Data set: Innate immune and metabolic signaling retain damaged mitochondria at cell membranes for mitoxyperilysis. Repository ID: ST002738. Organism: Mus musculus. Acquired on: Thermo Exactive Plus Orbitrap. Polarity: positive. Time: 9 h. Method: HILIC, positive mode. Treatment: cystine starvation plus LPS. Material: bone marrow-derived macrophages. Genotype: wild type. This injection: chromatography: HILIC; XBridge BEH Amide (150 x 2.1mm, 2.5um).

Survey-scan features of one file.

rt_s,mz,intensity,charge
826,292.1016,1.3e6,1
826,705.8599,1.1e6,2
826,669.8961,9.2e5,2
826,819.2842,4.5e5,1
826,144.0653,4.5e5,-
826,314.0905,3.9e5,-
826,116.1068,3.4e5,-
826,465.3441,2.5e5,-
828,720.9469,3.7e5,-
828,322.1420,2.2e5,-
831,157.1333,2.4e6,-
831,110.0198,1.2e6,-
831,104.1183,5.5e5,-
831,60.0809,4.7e5,-
833,709.0698,1.7e6,-
833,243.1826,4.5e5,-
833,716.0579,3.2e5,-
833,553.0579,3.0e5,-
833,71.0370,2.7e5,-
833,495.0615,2.3e5,-
835,104.0789,8.4e5,-
835,88.0634,4.7e5,-
835,614.3796,3.4e5,1
835,104.0950,2.8e5,-
835,641.3395,2.2e5,2
835,148.1137,2.1e5,-
838,368.1592,3.4e5,1
838,117.1133,3.3e5,-
840,232.1537,2.7e6,1
843,157.0970,4.1e5,-
845,72.0807,2.1e6,-
845,287.0431,1.4e6,-
845,199.1802,4.3e5,-
845,134.1174,3.0e5,-
845,201.1595,2.4e5,-
848,342.0431,3.0e6,-
848,285.0461,2.2e6,-
848,533.3550,6.0e5,2
848,60.0558,5.6e5,-
848,117.1021,4.3e5,-
848,614.8813,2.1e5,-
850,116.0817,2.1e6,-
850,120.1017,1.7e6,-
850,258.1692,1.3e6,-
850,181.0373,1.2e6,-
850,344.0401,7.3e5,-
850,289.0401,4.9e5,-
852,283.0490,1.4e6,-
852,238.0929,1.1e6,1
852,232.0430,4.9e5,-
852,524.3497,3.9e5,2
852,264.1069,3.6e5,-
855,334.1121,3.0e6,1
855,102.0912,1.5e6,-
855,299.0078,8.5e5,-
855,496.1651,8.5e5,1
855,862.6208,6.0e5,1
855,230.0460,4.0e5,-
855,461.2529,3.8e5,-
855,552.0592,3.1e5,-
855,332.1804,2.4e5,-
857,76.0756,2.9e6,-
857,164.1280,1.4e6,-
857,236.0945,1.0e6,-
857,807.8913,6.1e5,1
857,120.0457,3.7e5,-
857,339.0461,2.9e5,-
857,188.0024,2.4e5,-
857,86.0599,2.1e5,-
859,132.0806,2.9e6,1
859,150.1123,2.0e6,-
859,296.9926,1.8e6,1
859,88.0756,1.4e6,-
859,170.0598,1.4e6,-
859,93.0697,1.3e6,-
859,130.0649,1.0e6,-
859,129.1020,1.0e6,-
859,118.1225,9.7e5,-
859,91.0539,8.4e5,-
859,143.0726,7.0e5,-
859,294.9921,6.7e5,-
859,206.0938,6.2e5,-
859,120.0111,5.9e5,-
859,128.0527,5.6e5,-
859,221.0916,4.9e5,-
859,321.0368,4.5e5,-
859,189.0676,4.1e5,-
859,114.0661,4.0e5,-
859,402.2108,3.2e5,-
859,300.9850,3.1e5,-
859,160.0754,2.7e5,-
859,115.0538,2.6e5,-
859,136.0215,2.4e5,-
859,710.0668,2.4e5,-
862,282.0261,2.9e6,1
862,299.0082,2.2e6,1
862,444.0554,2.2e6,-
862,717.0580,1.9e6,-
862,167.0832,1.7e6,1
862,72.0807,1.4e6,-
862,393.0492,1.4e6,-
862,261.9744,1.4e6,-
862,121.0777,1.3e6,-
862,182.0670,1.2e6,-
862,190.0859,1.2e6,1
862,77.0383,1.0e6,-
862,239.2475,9.2e5,-
862,114.0912,8.5e5,-
862,395.0462,8.3e5,-
862,189.0575,7.8e5,-
862,297.0077,7.4e5,-
862,423.0604,7.3e5,-
862,119.0728,7.1e5,-
862,133.9300,7.0e5,-
862,389.0551,6.8e5,-
862,165.0212,4.9e5,-
862,142.0649,4.6e5,-
862,254.9845,4.5e5,-
862,147.0106,4.4e5,-
862,425.0564,4.2e5,-
862,178.0159,4.0e5,-
862,148.0754,3.9e5,-
862,115.9573,3.8e5,-
862,217.0267,3.0e5,-
862,337.1414,3.0e5,-
862,234.0400,2.8e5,-
862,204.0686,2.6e5,-
862,206.0842,2.4e5,-
862,74.0234,2.3e5,-
862,98.0135,2.2e5,-
862,452.0436,2.2e5,-
862,104.0705,2.2e5,-
862,245.1893,2.2e5,-
862,253.9862,2.1e5,-
864,446.0525,2.4e6,-
864,107.0490,2.2e6,1
864,448.0495,1.5e6,-
864,391.0522,1.3e6,-
864,136.0616,1.1e6,-
864,105.0697,1.1e6,-
864,442.0583,9.3e5,-
864,719.0552,8.5e5,-
864,166.1420,7.9e5,-
864,166.0294,7.2e5,-
864,497.0587,6.4e5,-
864,501.0528,6.4e5,-
864,79.0541,4.7e5,-
864,707.0728,4.5e5,-
864,121.0645,4.2e5,-
864,303.0007,4.0e5,-
864,176.9519,3.8e5,-
864,554.0549,3.8e5,-
864,89.5066,3.7e5,-
864,323.0526,3.1e5,-
864,387.0837,2.9e5,-
864,170.0809,2.8e5,-
864,140.0016,2.5e5,-
864,391.0722,2.4e5,-
864,139.0024,2.4e5,-
864,104.0617,2.3e5,-
864,341.0431,2.3e5,-
864,103.9554,2.3e5,-
864,166.1085,2.2e5,-
864,166.0643,2.2e5,-
866,134.1173,1.2e6,-
866,450.0466,6.4e5,-
866,120.1150,5.8e5,-
866,389.0759,5.1e5,-
866,841.9396,4.7e5,2
866,329.1583,4.1e5,-
866,800.9656,4.0e5,2
866,827.9249,2.8e5,-
866,721.0521,2.8e5,-
866,298.0958,2.5e5,-
866,353.0992,2.4e5,-
866,130.9328,2.4e5,-
866,194.0643,2.1e5,-
869,122.0809,1.4e6,-
869,814.9812,9.1e5,2
869,191.0482,3.0e5,-
869,193.0719,2.9e5,-
869,182.0809,2.8e5,-
869,309.1256,2.5e5,-
869,90.0628,2.2e5,-
869,100.0755,2.1e5,-
871,209.0917,2.0e6,1
871,263.1382,2.0e6,1
871,433.2467,1.0e6,-
871,192.0653,1.0e6,-
871,126.1024,8.1e5,-
871,136.0755,6.3e5,-
871,132.0611,3.7e5,-
871,774.4436,3.4e5,-
871,787.9569,2.7e5,2
871,132.1180,2.4e5,-
871,178.0530,2.2e5,-
871,176.0374,2.1e5,-
873,248.0420,2.8e6,1
873,292.1017,2.6e6,1
873,786.8861,1.8e6,2
